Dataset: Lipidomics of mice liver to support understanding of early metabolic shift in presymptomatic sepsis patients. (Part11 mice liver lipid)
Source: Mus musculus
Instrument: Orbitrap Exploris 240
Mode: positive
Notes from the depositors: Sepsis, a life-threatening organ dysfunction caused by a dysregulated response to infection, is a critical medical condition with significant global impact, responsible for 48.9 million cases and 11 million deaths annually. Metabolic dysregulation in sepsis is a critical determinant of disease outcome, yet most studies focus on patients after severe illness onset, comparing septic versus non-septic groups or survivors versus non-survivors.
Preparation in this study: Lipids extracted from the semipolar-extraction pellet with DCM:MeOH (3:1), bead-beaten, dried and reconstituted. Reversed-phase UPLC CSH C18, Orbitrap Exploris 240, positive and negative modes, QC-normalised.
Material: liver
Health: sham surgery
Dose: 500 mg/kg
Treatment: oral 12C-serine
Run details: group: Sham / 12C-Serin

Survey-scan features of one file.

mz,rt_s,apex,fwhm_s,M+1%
888.304,849,2.6e5,3,-
889.304,849,2.4e5,3,-
890.303,849,2.3e5,3,-
1207.229,849,2.3e5,3,-
1282.368,849,1.8e5,4,-
1271.257,849,1.7e5,7,-
685.436,851,1.2e6,26,-
701.409,851,6.3e5,22,-
816.300,851,5.3e5,3,64
844.678,851,2.3e5,8,60
766.657,851,1.5e5,4,-
1140.732,851,3.8e5,3,75
1067.642,851,3.6e5,3,88
1382.290,851,3.3e5,26,-
774.566,851,2.3e5,2,-
617.607,851,2.1e5,3,-
992.738,851,1.7e5,5,-
1084.665,851,1.6e5,3,-
760.222,851,1.6e5,20,-
839.625,851,1.5e5,30,106
656.595,852,1.4e6,3,41
744.593,852,1.1e6,4,51
1335.391,852,8.0e5,5,-
765.522,852,7.8e5,3,37
749.547,852,7.5e5,4,-
1315.294,852,6.9e5,3,108
203.086,852,6.4e5,3,-
1321.379,852,5.6e5,3,-
1296.565,852,5.1e5,3,-
1296.203,852,4.7e5,3,-
1294.163,852,4.3e5,3,114
707.702,852,4.3e5,4,-
638.656,852,4.2e5,41,45
765.577,852,3.6e5,36,-
758.260,852,2.5e5,3,-
686.203,852,2.2e5,18,-
1387.291,852,2.1e5,9,-
227.451,852,2.1e5,5,-
922.770,852,2.1e5,17,-
514.395,852,1.9e5,20,-
350.254,852,1.8e5,11,-
371.101,852,1.5e5,43,-
868.643,852,1.5e5,5,-
739.886,852,1.5e5,7,-
1336.398,853,1.7e6,4,122
634.614,853,1.3e6,4,46
837.682,853,1.2e6,5,58
906.671,853,3.4e5,3,-
299.062,853,2.5e5,3,-
600.468,853,2.3e5,6,-
710.393,853,2.1e5,8,-
1280.366,853,2.0e5,8,117
590.551,853,1.9e5,30,-
394.353,853,1.6e5,22,-
359.029,853,1.6e5,3,-
716.522,853,1.6e5,9,-
905.669,853,3.5e5,5,-
748.542,853,2.4e5,6,-
566.570,853,1.5e5,24,-
720.874,854,2.0e5,22,-
642.603,855,1.3e6,4,38
687.514,855,7.0e5,4,62
670.635,855,4.7e5,3,50
597.545,855,3.9e5,3,36
749.485,855,3.5e5,3,-
1232.041,855,3.1e5,3,73
677.486,855,2.7e5,4,-
755.502,855,2.4e5,3,-
656.620,855,1.2e6,3,41
341.305,855,3.6e5,3,-
313.274,855,3.3e5,3,-
269.226,855,2.3e5,5,-
817.472,855,2.2e5,3,-
750.407,856,2.5e5,4,50
894.695,856,2.5e5,3,-
1242.080,857,4.4e5,5,77
1268.097,857,2.0e5,3,-
704.512,857,2.0e5,9,-
696.649,857,1.5e5,5,-
640.588,857,1.6e6,5,42
1056.275,857,1.2e6,5,96
661.517,857,9.4e5,5,33
1120.241,857,7.3e5,9,-
721.597,857,5.0e5,5,47
1112.339,857,2.7e5,4,83
708.650,857,2.7e5,5,42
682.635,857,2.5e5,4,-
1145.274,857,1.6e5,9,-
1084.305,857,1.5e5,3,-
1170.417,858,1.2e6,4,112
687.534,858,9.5e5,3,41
1155.382,858,5.2e5,3,112
1142.382,858,4.9e5,4,113
695.558,858,2.9e5,3,-
716.641,858,2.1e5,5,-
690.604,859,3.3e5,3,-
694.635,859,3.2e5,7,62
1130.294,859,6.7e5,4,98
771.607,859,3.2e5,4,-
1187.359,859,2.5e5,4,117
1186.358,859,1.7e5,3,-
774.357,860,3.8e5,3,50
785.620,860,3.0e5,4,-
770.607,860,2.8e5,4,-
1397.170,861,4.5e5,3,106
1265.354,861,1.6e5,8,-
332.331,861,1.6e5,28,-
950.802,861,2.7e5,11,54
238.099,861,1.7e5,19,-
693.688,862,9.3e5,4,62
706.682,862,6.3e5,3,-
738.598,862,5.6e5,4,37
749.749,862,4.7e5,4,46
735.734,862,4.6e5,4,44
870.695,862,3.7e5,5,66
1297.255,862,3.5e5,3,-
732.582,862,3.2e5,4,55
800.570,862,2.3e5,3,-
733.546,862,1.8e5,8,-
759.228,862,1.8e5,18,-
806.584,862,1.8e5,5,-
1292.217,863,9.4e5,3,82
772.274,863,5.0e5,5,72
692.665,863,2.8e5,4,-
712.645,863,1.6e5,8,-
836.690,863,1.6e5,4,-
780.569,863,1.5e5,3,-
796.581,863,1.4e5,28,-
692.618,863,8.6e5,4,42
681.688,863,6.2e5,4,42
812.697,863,4.9e5,5,53
834.680,863,3.8e5,5,46
713.548,863,3.2e5,3,52
892.244,863,3.0e5,3,74
1271.258,863,2.6e5,22,-
667.667,863,1.8e5,3,-
684.613,863,1.5e5,10,-
660.569,864,8.9e5,5,52
697.574,864,6.3e5,5,40
829.716,864,2.9e5,8,46
661.538,864,1.6e5,16,-
671.560,865,8.5e5,4,48
934.344,865,6.4e5,4,89
667.607,865,4.3e5,4,-
687.534,865,3.6e5,4,54
906.259,865,3.2e5,4,92
656.582,865,2.8e5,18,49
1266.262,866,6.6e5,18,119
1206.294,866,4.4e5,5,102
712.579,866,3.0e5,5,39
278.893,866,2.6e5,47,-
1263.360,866,1.9e5,5,94
720.538,866,1.7e5,14,-
1272.256,866,1.5e5,14,-
1410.416,867,1.3e6,3,115
1058.275,867,1.0e6,5,58
1056.275,867,8.8e5,5,100
288.922,867,8.6e5,151,-
1409.409,867,6.6e5,4,-
1389.311,867,4.8e5,4,131
1395.398,867,3.8e5,3,-
1369.164,867,3.4e5,3,131
1369.604,867,2.8e5,3,122
220.935,867,2.6e5,91,-
1372.162,867,2.4e5,3,-
602.448,867,1.6e5,16,-
1335.349,867,1.5e5,3,-
1370.207,867,4.5e5,3,-
565.567,867,3.4e5,53,-
748.049,867,1.5e5,5,-
356.909,867,1.5e5,40,-
897.667,867,1.5e5,9,82
569.434,869,3.9e5,10,37
592.676,871,1.5e6,4,43
1322.322,873,4.4e5,7,112
563.422,873,3.3e5,5,43
524.459,873,1.5e6,6,48
906.259,873,1.2e6,4,82
650.645,873,7.6e5,4,44
672.627,873,5.5e5,4,39
962.321,873,2.3e5,3,77
723.734,873,2.0e5,5,59
213.164,874,6.7e5,5,18
201.164,874,3.4e5,5,-
1071.908,874,2.3e5,4,-
227.180,874,1.9e5,3,-
890.318,874,3.2e5,3,86
1072.911,874,2.5e5,4,-
624.630,874,1.9e5,5,43
1244.437,875,1.4e6,3,-
1217.401,875,4.0e5,4,91
1229.399,875,3.6e5,4,117
1216.400,875,3.2e5,4,-
708.614,875,2.9e5,5,54
1356.323,875,1.5e5,5,98
764.676,876,1.7e5,4,-
576.535,876,2.5e5,16,46
550.475,876,2.2e5,5,53
1261.377,876,1.6e5,3,-
1206.301,877,6.1e5,5,100
